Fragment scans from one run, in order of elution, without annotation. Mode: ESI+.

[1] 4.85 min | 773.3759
mz,intensity
623.086,4
607.270,4
583.153,4
551.941,4
522.567,4
522.499,3
447.657,4
447.158,3
439.431,4
437.202,5
410.175,4
406.656,4
399.255,4
397.069,5
393.110,5
389.201,9
388.196,10
387.192,74
383.238,4
362.971,3
333.135,5
332.133,18
331.129,100
330.883,4
316.097,5
310.216,4
309.971,3
303.974,4
275.067,9
231.076,7
200.177,4
185.081,5
184.069,4
157.097,4
145.009,3
140.031,3

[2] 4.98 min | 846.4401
mz,intensity
622.024,3
508.437,3
471.173,3
468.232,3
461.511,3
439.180,3
438.193,6
437.192,100
434.189,3
432.050,3
416.214,4
415.208,34
414.151,3
413.156,3
396.210,3
383.970,3
367.145,4
364.950,3
356.993,4
301.115,4
300.110,3
281.135,21
253.158,3
252.141,3
200.141,3
184.122,3
175.040,3
172.104,3
135.081,13
129.106,4
120.089,9
120.060,3
119.085,46
98.970,3
94.915,3
79.934,3

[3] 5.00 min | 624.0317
mz,intensity
624.032,3
622.028,100
558.016,5
540.005,12
477.988,6
475.992,3
455.986,3
415.971,2
393.969,4

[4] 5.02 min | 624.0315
mz,intensity
624.033,3
622.029,100
558.014,4
540.005,12
477.987,5
475.992,3
455.987,2
393.970,3

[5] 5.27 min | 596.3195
mz,intensity
541.993,10
528.049,8
488.371,8
457.158,7
452.106,8
449.249,8
409.166,7
408.053,8
397.173,9
381.035,16
379.008,8
366.216,10
364.916,7
357.858,9
357.155,7
341.117,8
340.899,9
340.116,19
330.125,9
322.891,8
319.301,7
313.882,7
260.950,8
239.126,7
238.122,7
231.119,11
210.090,8
193.087,9
186.083,10
185.217,8
185.074,13
184.073,100
142.946,8
124.941,8
120.965,8
83.098,7

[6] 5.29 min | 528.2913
mz,intensity
370.157,12
361.106,6
353.158,7
352.151,43
334.140,8
296.128,9
278.116,8
270.162,9
266.149,16
260.107,6
257.174,15
245.139,26
230.146,24
229.143,100
228.167,9
211.130,18
201.142,9
198.151,14
197.043,13
185.117,16
180.137,24
171.101,19
157.086,48
156.109,9
155.106,39
153.087,11
142.028,17
141.056,6
134.874,6
130.061,7
129.056,38
125.097,14
120.086,7
116.048,13
109.102,45
107.083,11

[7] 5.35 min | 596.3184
mz,intensity
503.069,8
440.202,11
438.357,8
421.158,9
419.089,8
397.946,8
371.063,8
365.258,9
355.122,8
343.192,9
342.031,12
341.111,13
340.115,21
338.279,15
337.272,34
327.109,16
324.024,8
322.081,8
298.187,9
291.056,9
282.279,8
282.110,30
268.093,15
245.018,8
240.101,8
226.080,10
222.089,26
184.073,100
173.018,8
157.048,8
155.010,8
154.196,9
147.049,9
135.119,9
133.069,9
119.090,9

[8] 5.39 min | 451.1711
mz,intensity
451.170,100
448.215,9
392.993,7
387.980,9
377.891,8
356.228,9
349.116,8
342.945,9
341.232,12
327.864,10
323.223,8
323.155,8
319.002,9
316.172,7
310.370,7
302.866,11
295.196,12
291.908,12
274.910,10
259.059,8
258.106,8
258.081,8
243.858,10
229.150,11
209.022,8
205.927,10
204.020,9
184.069,15
180.043,9
177.092,8
176.022,8
174.055,11
141.103,11
136.920,8
112.113,8
111.080,7

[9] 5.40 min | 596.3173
mz,intensity
502.886,5
482.411,5
481.255,6
451.232,8
435.826,6
405.819,5
356.164,6
353.188,5
353.008,5
340.110,10
313.263,8
291.996,6
283.122,6
283.023,14
279.040,6
276.171,5
273.955,6
268.101,5
267.087,8
256.092,5
252.927,6
239.935,5
237.898,5
201.126,5
185.074,8
184.981,5
184.072,100
179.009,5
175.169,7
173.976,5
137.134,5
133.065,5
125.002,14
117.090,5
88.042,7
65.030,5

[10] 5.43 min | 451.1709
mz,intensity
451.171,100
428.772,12
421.203,10
402.196,12
367.903,12
361.186,12
342.117,10
339.186,9
336.224,9
325.253,14
323.316,9
321.207,18
321.026,9
318.864,10
302.113,11
295.164,12
282.271,10
271.936,9
261.156,10
260.071,9
247.122,9
241.023,10
230.953,10
230.000,9
208.015,9
204.916,9
192.946,9
189.111,11
184.073,18
159.117,9
133.063,10
132.903,9
127.992,12
118.088,9
109.030,9
104.112,11

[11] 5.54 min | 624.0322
mz,intensity
624.035,2
622.029,100
558.015,5
540.005,12
477.987,4
475.992,3
455.986,2
415.971,2
393.970,3

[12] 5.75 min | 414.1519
mz,intensity
331.227,5
287.884,5
287.358,6
287.156,6
281.815,6
269.046,6
264.129,5
259.047,5
248.903,6
241.048,5
229.075,6
224.987,5
224.054,5
222.854,6
204.973,6
198.152,6
196.126,7
195.961,6
185.114,6
185.027,5
184.075,9
180.908,5
151.078,5
141.957,10
134.070,20
133.065,100
123.075,6
119.089,6
113.064,7
109.103,6
108.092,7
107.088,7
105.068,6
105.034,5
87.077,5
71.924,6

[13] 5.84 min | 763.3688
mz,intensity
761.580,4
760.581,6
739.349,2
722.261,2
693.388,2
660.809,2
577.516,4
538.196,2
504.179,3
501.109,2
478.313,3
467.215,2
450.197,2
398.180,2
394.428,2
394.184,11
393.179,41
388.133,2
199.107,2
186.080,5
185.078,11
184.073,100
129.104,2
125.001,2
102.047,2
96.089,2

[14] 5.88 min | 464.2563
mz,intensity
464.260,6
441.225,4
408.063,3
381.167,4
349.323,4
348.320,19
346.307,4
345.309,3
334.382,3
331.320,6
330.313,29
325.988,4
309.332,32
308.330,100
304.883,3
300.915,4
299.204,3
285.122,3
248.017,3
246.882,3
242.990,3
220.062,4
213.898,3
203.114,3
199.071,3
184.068,4
180.040,3
165.163,3
161.162,3
145.913,4
133.066,4
131.005,4
119.086,3
109.102,3
105.075,3
95.085,6

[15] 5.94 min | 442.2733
mz,intensity
404.687,9
397.331,13
380.151,13
366.894,11
351.296,9
339.215,10
338.107,9
337.249,11
329.150,9
319.206,10
309.335,27
308.329,100
253.915,11
230.075,11
229.789,10
229.192,9
227.951,12
225.047,9
219.193,9
209.177,11
196.201,12
188.013,11
185.902,9
185.011,9
184.082,12
180.954,8
171.003,10
165.164,10
156.176,13
149.097,11
145.069,9
133.086,11
123.118,10
109.100,11
95.088,11
95.051,12

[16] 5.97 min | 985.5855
mz,intensity
506.286,14
503.292,3
502.287,4
481.310,4
480.307,13
367.275,3
366.324,3
366.271,29
365.267,76
341.296,5
340.291,32
339.289,100
308.295,2
306.278,2
265.251,3
258.174,2
244.055,3

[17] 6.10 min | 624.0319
mz,intensity
624.033,2
622.029,100
558.015,4
541.011,2
540.005,14
477.988,5
475.993,3
455.986,3
415.971,3
393.969,3
331.953,2

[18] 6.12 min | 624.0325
mz,intensity
624.033,3
622.029,100
558.017,4
540.005,13
477.988,5
475.992,3
455.987,3
415.972,2
413.977,2
393.969,4
331.951,2

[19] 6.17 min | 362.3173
mz,intensity
328.345,4
327.386,2
327.344,16
326.341,100
313.171,2
309.330,9
308.329,40
307.370,2
307.161,2
292.315,2
291.305,4
283.998,2
212.234,2
209.203,2
200.814,2
200.207,2
196.207,2
192.971,2
184.206,4
183.172,2
183.067,2
142.130,2
141.128,11
137.162,3
135.926,2
123.118,3
114.068,3
109.100,9
95.087,6
73.984,3

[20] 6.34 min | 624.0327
mz,intensity
624.033,3
622.029,100
558.014,4
541.005,2
540.006,13
477.988,7
475.992,4
455.986,3
413.975,4
393.971,3
331.952,2

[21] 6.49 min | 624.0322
mz,intensity
624.032,3
622.029,100
558.013,5
540.005,13
477.988,6
475.994,3
455.985,3
415.971,2
413.974,2
393.969,4
331.953,2

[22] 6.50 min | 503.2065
mz,intensity
485.109,7
393.095,7
377.223,7
367.438,7
367.283,100
365.273,7
339.221,8
334.349,6
331.281,8
311.120,6
309.167,8
308.291,12
277.179,6
252.264,7
247.240,8
236.949,7
216.125,8
216.020,7
185.076,7
184.072,8
173.031,8
164.008,7
161.094,6
151.151,6
149.063,7
135.142,8
135.123,12
123.115,8
123.100,6
123.047,8
121.101,6
109.108,9
107.088,7
99.079,6
97.099,8
95.088,10

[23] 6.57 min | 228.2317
mz,intensity
228.232,100
219.988,8
209.077,12
208.944,11
204.137,10
193.021,7
189.111,9
186.219,8
185.866,7
184.096,7
181.950,10
180.916,9
178.077,12
174.977,10
164.947,8
164.908,9
163.937,8
163.876,11
159.971,9
149.098,13
145.926,14
143.932,10
138.963,8
128.966,11
126.965,11
118.969,11
116.970,9
116.109,12
114.109,11
113.963,12
107.049,9
100.932,16
97.970,13
96.960,9
95.043,9
49.978,8

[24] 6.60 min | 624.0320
mz,intensity
624.030,3
622.029,100
558.014,4
540.005,12
477.988,6
475.992,3
455.988,3
415.971,3
413.976,2
393.969,4
331.954,2

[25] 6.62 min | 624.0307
mz,intensity
624.032,3
622.029,100
558.014,5
541.008,2
540.005,15
477.988,6
475.992,5
455.987,2
413.975,2
393.969,4
331.953,2

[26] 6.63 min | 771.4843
mz,intensity
771.483,100
762.905,4
647.131,4
622.035,4
621.054,4
619.039,4
589.803,4
580.724,4
566.173,4
521.079,4
503.448,4
502.271,4
496.333,4
458.132,5
448.234,5
439.211,4
425.293,4
407.190,4
401.168,4
360.102,4
348.014,4
345.276,4
326.232,4
318.889,5
315.162,4
292.119,4
291.952,4
245.737,4
234.185,5
221.143,5
185.075,7
184.073,32
177.113,4
173.021,5
159.084,3
132.830,5

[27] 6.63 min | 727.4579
mz,intensity
727.460,100
695.704,3
621.812,3
604.008,3
599.395,4
589.543,7
588.558,3
530.253,4
451.983,3
442.086,4
439.236,4
424.072,3
409.142,3
379.988,3
365.008,3
363.285,4
341.298,4
338.275,5
337.274,12
333.198,4
324.150,3
313.323,3
306.276,3
251.126,3
236.132,3
234.163,5
214.120,3
214.024,3
184.073,15
165.133,4
165.092,4
137.132,4
135.118,5
133.109,3
127.146,4
95.933,3

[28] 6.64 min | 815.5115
mz,intensity
815.510,100
770.798,5
710.281,5
701.604,5
628.173,5
617.804,5
616.174,6
502.334,5
496.505,5
492.355,4
475.009,5
467.978,5
447.443,4
444.866,6
440.841,5
439.107,5
419.190,7
382.188,5
381.198,5
375.025,5
371.163,5
341.303,5
338.173,6
292.261,6
226.157,6
202.898,6
202.126,4
200.107,6
195.111,4
185.078,9
184.075,9
178.112,5
177.108,5
143.089,5
95.084,6
53.906,5

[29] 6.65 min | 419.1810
mz,intensity
419.182,100
417.272,6
403.197,6
393.032,6
379.810,6
360.265,7
357.233,10
357.055,6
349.785,6
340.249,7
339.221,14
333.166,7
330.002,7
325.256,6
321.197,9
321.037,8
309.957,7
296.158,6
275.154,6
256.977,8
254.114,7
201.045,7
197.981,6
188.914,6
185.127,6
184.072,7
181.025,6
169.028,6
161.094,7
151.021,6
139.007,7
134.088,7
121.099,7
111.120,6
98.923,6
95.086,7

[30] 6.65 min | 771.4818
mz,intensity
771.483,100
750.487,3
701.425,2
677.060,2
644.010,2
635.448,2
622.026,3
601.397,2
572.067,2
528.739,2
515.183,2
489.031,2
482.481,2
482.224,3
468.236,2
464.159,3
455.158,2
452.207,3
435.175,3
419.874,2
375.246,3
342.301,3
341.677,3
319.873,2
313.287,3
305.963,2
293.234,3
292.244,3
291.229,2
257.153,2
240.098,2
227.127,3
185.074,5
184.074,17
152.066,3
111.120,3

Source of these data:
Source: Homo sapiens
Instrument: maXis
Preparation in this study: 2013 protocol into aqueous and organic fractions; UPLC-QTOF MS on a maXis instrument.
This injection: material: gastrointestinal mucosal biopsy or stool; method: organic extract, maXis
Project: Human dataset
